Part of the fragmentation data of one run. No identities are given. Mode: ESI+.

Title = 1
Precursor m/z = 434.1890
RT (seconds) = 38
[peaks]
127.121 <13%>
130.081 <11%>
201.065 <12%>
246.133 <13%>
300.164 <12%>
318.719 <11%>
323.155 <25%>
383.358 <11%>
394.176 <12%>
434.192 <100%>
//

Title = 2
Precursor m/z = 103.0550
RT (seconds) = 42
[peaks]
77.040 <13%>
95.050 <6%>
103.054 <100%>
//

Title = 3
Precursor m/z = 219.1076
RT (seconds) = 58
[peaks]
131.004 <14%>
136.930 <12%>
137.977 <7%>
159.015 <8%>
186.937 <9%>
195.949 <10%>
199.947 <9%>
212.925 <10%>
217.104 <100%>
219.108 <66%>
//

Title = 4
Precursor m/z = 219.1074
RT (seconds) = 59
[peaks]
116.965 <8%>
145.017 <7%>
147.048 <7%>
172.950 <9%>
176.931 <9%>
204.056 <7%>
212.961 <8%>
217.076 <9%>
217.107 <100%>
219.109 <50%>
//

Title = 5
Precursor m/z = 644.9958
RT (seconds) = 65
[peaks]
165.076 <41%>
198.963 <29%>
313.207 <28%>
321.976 <29%>
377.857 <29%>
380.761 <29%>
456.851 <29%>
553.836 <35%>
559.535 <33%>
643.245 <100%>
//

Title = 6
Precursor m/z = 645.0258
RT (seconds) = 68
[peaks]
142.941 <21%>
198.128 <17%>
288.919 <26%>
373.088 <23%>
390.035 <19%>
419.009 <21%>
463.177 <31%>
485.737 <26%>
642.124 <21%>
643.245 <100%>
//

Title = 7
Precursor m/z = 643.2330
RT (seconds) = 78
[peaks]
250.295 <24%>
323.774 <16%>
463.176 <46%>
566.930 <15%>
567.923 <24%>
589.976 <21%>
597.955 <15%>
637.973 <17%>
641.025 <44%>
643.232 <100%>
//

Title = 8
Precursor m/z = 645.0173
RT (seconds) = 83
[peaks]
216.005 <31%>
245.123 <33%>
259.100 <41%>
455.989 <34%>
461.034 <34%>
466.339 <35%>
514.570 <29%>
524.821 <40%>
606.798 <30%>
643.236 <100%>
//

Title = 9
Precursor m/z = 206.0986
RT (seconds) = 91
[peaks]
117.059 <5%>
118.065 <8%>
146.061 <44%>
159.094 <6%>
170.062 <7%>
188.038 <6%>
188.071 <100%>
189.075 <10%>
//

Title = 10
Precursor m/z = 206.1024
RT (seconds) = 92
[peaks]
118.071 <6%>
132.080 <6%>
146.062 <34%>
159.093 <6%>
170.058 <7%>
188.071 <100%>
189.074 <15%>
//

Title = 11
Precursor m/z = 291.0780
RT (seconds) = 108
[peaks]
100.996 <7%>
180.923 <7%>
219.210 <7%>
231.090 <15%>
235.039 <9%>
247.092 <8%>
250.947 <7%>
250.977 <7%>
289.091 <100%>
291.078 <72%>
//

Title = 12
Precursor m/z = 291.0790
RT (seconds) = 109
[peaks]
231.087 <7%>
289.091 <100%>
291.081 <32%>
//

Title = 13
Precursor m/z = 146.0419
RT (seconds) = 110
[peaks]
104.031 <10%>
117.041 <9%>
119.034 <7%>
120.011 <6%>
120.030 <8%>
126.046 <29%>
133.016 <6%>
133.035 <14%>
134.033 <7%>
146.042 <100%>
//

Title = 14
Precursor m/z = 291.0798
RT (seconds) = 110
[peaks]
231.086 <5%>
289.090 <100%>
//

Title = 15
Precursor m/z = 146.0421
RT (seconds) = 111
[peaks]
91.022 <22%>
100.991 <15%>
113.040 <24%>
120.028 <12%>
126.044 <66%>
133.032 <27%>
135.048 <15%>
142.039 <20%>
142.959 <12%>
146.040 <100%>
//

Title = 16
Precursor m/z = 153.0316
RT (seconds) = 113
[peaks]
104.032 <36%>
105.050 <16%>
107.000 <14%>
114.968 <32%>
120.025 <58%>
124.031 <13%>
127.015 <13%>
133.018 <16%>
133.035 <36%>
153.034 <100%>
//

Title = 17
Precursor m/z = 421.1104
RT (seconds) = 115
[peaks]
83.051 <12%>
209.965 <8%>
222.115 <8%>
357.216 <9%>
359.046 <8%>
370.976 <12%>
384.354 <8%>
386.366 <10%>
401.177 <8%>
421.115 <100%>
//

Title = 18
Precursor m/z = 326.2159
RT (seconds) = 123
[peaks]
128.086 <12%>
138.059 <9%>
147.087 <10%>
182.093 <11%>
204.017 <9%>
213.121 <11%>
245.084 <11%>
299.227 <11%>
321.273 <11%>
326.218 <100%>
//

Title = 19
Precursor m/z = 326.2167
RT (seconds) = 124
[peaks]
89.058 <6%>
90.091 <9%>
132.970 <7%>
149.135 <6%>
172.225 <11%>
176.133 <7%>
223.070 <6%>
253.990 <7%>
283.878 <7%>
326.217 <100%>
//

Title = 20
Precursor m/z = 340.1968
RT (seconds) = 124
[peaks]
137.094 <5%>
150.059 <6%>
203.058 <6%>
254.141 <5%>
261.071 <5%>
267.134 <7%>
282.192 <9%>
292.016 <6%>
325.036 <5%>
340.196 <100%>
//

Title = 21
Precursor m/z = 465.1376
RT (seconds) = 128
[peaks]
204.066 <9%>
213.119 <5%>
247.032 <6%>
281.105 <6%>
289.031 <6%>
359.001 <5%>
389.036 <7%>
416.703 <6%>
447.191 <6%>
465.141 <100%>
//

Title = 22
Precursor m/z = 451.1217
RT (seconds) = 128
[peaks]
143.100 <11%>
147.115 <16%>
162.111 <9%>
167.094 <8%>
239.798 <11%>
287.025 <9%>
331.175 <30%>
411.140 <11%>
449.130 <10%>
451.123 <100%>
//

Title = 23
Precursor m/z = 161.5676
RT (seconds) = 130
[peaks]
100.992 <11%>
113.037 <25%>
117.040 <21%>
126.044 <46%>
139.052 <100%>
140.042 <6%>
143.872 <8%>
145.018 <29%>
147.055 <13%>
148.059 <48%>
//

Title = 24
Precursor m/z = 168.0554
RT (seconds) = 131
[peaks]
95.027 <2%>
117.040 <3%>
126.044 <13%>
135.050 <2%>
139.053 <30%>
146.041 <2%>
147.040 <3%>
148.059 <7%>
163.027 <2%>
168.055 <100%>
//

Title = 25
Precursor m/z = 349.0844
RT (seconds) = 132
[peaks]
115.008 <4%>
159.035 <5%>
177.045 <5%>
195.058 <5%>
203.058 <5%>
221.069 <16%>
291.075 <9%>
293.065 <5%>
305.089 <6%>
349.084 <100%>
//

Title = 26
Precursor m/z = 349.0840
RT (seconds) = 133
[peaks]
159.033 <6%>
177.044 <10%>
189.047 <5%>
203.058 <12%>
221.070 <15%>
233.073 <4%>
265.093 <4%>
291.074 <13%>
292.077 <4%>
349.086 <100%>
//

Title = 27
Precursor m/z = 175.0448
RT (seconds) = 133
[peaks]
104.034 <2%>
108.035 <2%>
114.972 <2%>
120.024 <2%>
133.034 <11%>
146.043 <37%>
146.956 <2%>
155.047 <11%>
159.004 <2%>
175.045 <100%>
//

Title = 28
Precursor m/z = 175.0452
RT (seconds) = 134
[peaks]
95.028 <5%>
102.016 <5%>
105.025 <5%>
111.024 <8%>
119.161 <6%>
124.030 <6%>
126.043 <7%>
146.041 <67%>
155.048 <14%>
175.045 <100%>
//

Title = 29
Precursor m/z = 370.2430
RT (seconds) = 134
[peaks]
89.062 <3%>
110.105 <3%>
133.086 <3%>
149.010 <3%>
176.132 <3%>
190.967 <3%>
247.118 <3%>
322.112 <3%>
338.999 <3%>
370.242 <100%>
//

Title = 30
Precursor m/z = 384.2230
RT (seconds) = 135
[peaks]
101.061 <5%>
243.074 <5%>
273.887 <5%>
297.008 <7%>
333.041 <8%>
343.076 <6%>
343.959 <5%>
350.012 <7%>
377.159 <4%>
384.224 <100%>
//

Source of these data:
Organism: Homo sapiens
MS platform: maXis impact HD
Study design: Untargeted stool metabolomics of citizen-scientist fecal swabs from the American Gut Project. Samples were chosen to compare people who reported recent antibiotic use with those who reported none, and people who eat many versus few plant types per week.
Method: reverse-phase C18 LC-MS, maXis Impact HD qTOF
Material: stool (fecal swab)
Extract: 90% ethanol-water
Study: American Gut Phase 1 - Metabolomics
